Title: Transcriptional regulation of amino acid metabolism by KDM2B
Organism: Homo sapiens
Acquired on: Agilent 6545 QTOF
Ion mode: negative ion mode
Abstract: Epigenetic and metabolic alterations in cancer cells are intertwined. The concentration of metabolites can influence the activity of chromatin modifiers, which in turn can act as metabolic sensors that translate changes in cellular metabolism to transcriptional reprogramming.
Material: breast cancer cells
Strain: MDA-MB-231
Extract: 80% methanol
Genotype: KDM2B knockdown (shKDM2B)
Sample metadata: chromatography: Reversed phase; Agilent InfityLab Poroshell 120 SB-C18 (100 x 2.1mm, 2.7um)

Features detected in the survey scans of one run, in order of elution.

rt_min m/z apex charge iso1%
10.44 454.1118 5.8e5 1 21
10.49 298.9431 2.0e6 1 4
10.77 454.1118 7.6e5 1 21
10.77 214.1445 5.2e5 1 13
10.82 264.9916 6.8e5 - -
10.82 308.9985 4.7e5 - -
10.83 365.1177 4.4e5 1 20
10.90 355.0206 3.4e5 - -
10.95 454.1119 2.0e7 1 22
10.95 333.0921 4.9e5 1 17
10.95 476.0930 4.2e5 1 22
10.95 323.0139 3.4e5 - -
10.96 296.9977 4.0e5 - -
11.06 201.1126 6.3e5 1 11
11.08 365.1177 1.1e6 1 17
11.09 96.9683 4.1e5 - -
11.24 201.1127 1.7e6 1 10
11.38 723.4291 1.0e6 1 37
11.38 365.1177 5.7e5 1 19
11.38 373.0107 4.6e5 - -
11.45 341.0043 4.6e5 - -
11.68 96.9683 4.0e5 - -
11.80 291.0075 4.4e5 - -
11.88 296.9977 3.5e5 - -
11.89 228.1602 3.2e6 1 13
11.93 418.2345 3.6e5 1 21
12.01 256.9854 5.7e5 - -
12.01 259.0009 4.0e5 - -
12.19 173.1173 4.4e5 - -
12.29 391.0012 3.9e5 - -
12.34 405.0171 3.5e5 - -
12.36 215.1282 1.4e6 - -
12.48 514.2852 7.2e5 1 31
12.51 96.9683 3.5e5 - -
12.52 357.0616 4.3e5 1 18
12.53 314.9885 7.4e5 1 6
12.56 96.9588 3.5e5 - -
12.57 251.1286 5.6e5 1 15
12.58 193.0863 1.2e6 1 12
12.63 274.9765 3.7e5 - -
12.66 251.0925 1.1e6 1 13
12.66 207.1020 8.3e5 1 13
12.69 881.5258 7.3e5 1 50
12.75 253.1449 6.4e5 1 16
12.88 242.1762 3.4e7 1 14
12.88 278.1532 7.2e5 1 17
12.89 310.1637 6.5e5 1 14
12.94 423.0085 3.5e5 1 13
12.98 881.5259 1.4e6 1 48
13.05 96.9588 3.3e5 - -
13.18 420.2517 2.6e7 1 24
13.18 374.2456 4.6e6 1 22
13.18 410.2225 1.8e6 1 22
13.18 160.8410 3.4e5 - -
13.32 229.1440 2.1e6 1 13
13.52 239.1283 4.4e5 1 15
13.65 309.1713 8.4e5 1 18
13.68 293.1757 9.1e5 1 17
13.75 256.1920 3.9e5 1 14
13.77 375.0531 1.5e6 1 15
13.78 329.0470 4.1e5 1 22
13.82 315.1818 7.6e5 1 18
13.82 293.1761 6.8e5 1 18
13.85 224.0925 4.8e5 1 13
13.96 194.0817 7.5e5 - -
14.14 243.1604 2.6e6 1 14
14.18 514.2852 6.2e5 1 32
14.23 405.0992 7.7e5 1 27
14.29 285.1260 6.8e5 1 14
14.51 270.2074 7.5e5 1 16
14.58 349.0721 8.5e6 1 21
14.58 395.0769 1.2e6 1 25
14.70 327.1641 3.8e5 1 18
14.71 179.0092 4.4e5 1 8
14.79 266.1038 3.6e5 1 14
14.86 481.1307 4.2e5 1 28
14.87 257.1760 6.1e5 1 15
14.95 347.0933 6.3e5 1 20
14.95 365.0666 3.8e5 1 22
14.96 387.2878 6.1e5 1 21
15.09 190.9277 1.3e6 - -
15.11 277.1811 5.9e5 1 18
15.17 233.1546 3.4e5 1 15
15.20 425.1043 1.8e7 1 27
15.27 313.1696 8.0e5 1 17
15.29 277.1920 9.0e6 1 18
15.29 323.1985 2.1e6 1 21
15.29 234.1863 9.6e5 1 16
15.30 275.1656 9.5e5 1 17
15.30 146.9376 5.9e5 - -
15.48 221.1546 1.2e6 1 16
15.49 271.1916 6.0e5 1 17
15.52 423.1244 6.7e5 1 31
15.59 469.0941 4.0e5 1 30
15.64 363.0883 3.8e5 1 24
15.68 305.1870 2.2e6 1 18
15.68 501.1356 7.1e5 1 35
15.68 351.1928 5.7e5 1 22
15.96 250.1450 4.3e5 - -
16.00 269.2126 4.5e5 - -
16.04 285.2070 5.1e5 1 14
16.06 265.1480 1.0e7 1 13
16.15 271.2278 6.8e5 1 20
16.21 276.1607 4.5e5 1 15
16.34 297.1531 1.8e6 1 16
16.40 243.1963 4.7e5 1 15
16.50 269.2126 3.3e5 1 18
16.60 309.1738 9.7e5 1 14
16.74 269.2126 3.9e5 1 16
16.75 377.2002 5.0e5 1 20
16.76 279.1635 5.0e5 1 14
16.89 353.2005 4.6e5 1 18
16.91 257.2121 5.6e5 1 18
16.96 297.2436 3.6e5 1 21
17.01 311.1687 3.6e6 1 18
17.01 299.2595 5.0e5 1 19
17.02 269.2127 7.2e5 1 17
17.35 271.2277 2.4e6 1 18
17.45 293.1793 2.5e6 1 15
17.45 473.2826 4.4e5 - -
17.53 540.3320 5.4e5 1 28
17.65 271.2278 1.2e6 1 19
17.72 325.1848 2.9e6 1 19
17.76 581.5278 5.2e5 1 42
17.78 285.2436 4.6e5 1 18
17.90 297.2430 5.2e5 1 21
18.10 457.3717 1.0e6 1 31
18.10 549.4008 5.7e5 - -
18.11 535.3867 1.6e6 1 35
18.18 307.1947 4.1e5 1 16
18.22 299.2595 1.9e6 1 19
18.28 283.2640 4.3e5 1 18
18.36 339.2003 9.2e5 1 19
18.58 290.0698 5.0e5 - -
18.58 289.0732 3.3e5 - -
18.58 291.0658 3.3e5 - -
18.62 119.0315 5.7e5 - -
18.62 245.0659 3.4e5 - -
18.63 235.0407 9.6e5 - -
18.63 116.9987 3.9e5 - -
18.65 233.0430 2.0e6 - -
18.66 277.0497 1.4e6 - -
18.66 158.0109 1.0e6 - -
18.66 320.0608 6.9e5 - -
18.66 246.0624 6.4e5 - -
18.68 231.0500 1.2e6 - -
18.68 189.0351 4.2e5 - -
18.68 274.0608 4.0e5 - -
18.69 205.0132 8.4e6 - -
18.69 219.0275 5.0e6 - -
18.69 232.0466 2.5e6 - -
18.69 105.0158 2.3e6 - -
18.69 276.0539 2.0e6 - -
18.69 248.0245 1.7e6 - -
18.69 159.0074 1.4e6 - -
18.69 234.0450 9.6e5 - -
18.69 191.0338 6.5e5 - -
18.69 247.0281 6.3e5 - -
18.69 150.0252 5.3e5 - -
18.69 188.0388 4.5e5 - -
18.69 177.0181 3.8e5 - -
18.69 250.0569 3.6e5 - -
18.70 151.0214 1.0e6 - -
18.70 176.0217 3.4e5 - -
18.71 190.0376 4.9e5 - -
18.72 249.0205 1.8e6 - -
18.72 203.0204 1.6e6 - -
18.72 174.0232 6.8e5 - -
18.72 131.0123 5.7e5 - -
18.72 140.9926 4.5e5 - -
18.72 130.0160 4.3e5 - -
18.75 204.0167 5.9e6 - -
18.75 218.0309 5.3e6 - -
18.75 174.9551 1.8e6 - -
18.75 275.0576 1.3e6 - -
18.75 104.0193 1.1e6 - -
18.75 319.0639 5.3e5 - -
18.75 321.0570 4.1e5 - -
18.76 236.0412 4.1e5 - -
18.76 237.0376 3.5e5 - -
18.77 220.0289 1.1e6 - -
18.78 261.0419 2.6e6 - -
18.79 263.0344 3.1e6 - -
18.79 221.0253 1.2e6 - -
18.79 305.0487 9.4e5 - -
18.79 307.0411 7.8e5 - -
18.79 216.0379 5.7e5 - -
18.79 304.0525 4.0e5 - -
18.80 178.0171 3.3e5 - -
18.82 217.0344 2.4e6 - -
18.83 262.0379 4.3e6 - -
18.84 260.0457 8.1e5 - -
18.84 179.0136 4.5e5 - -
18.88 306.0447 1.3e6 - -
19.79 96.9586 2.7e6 - -
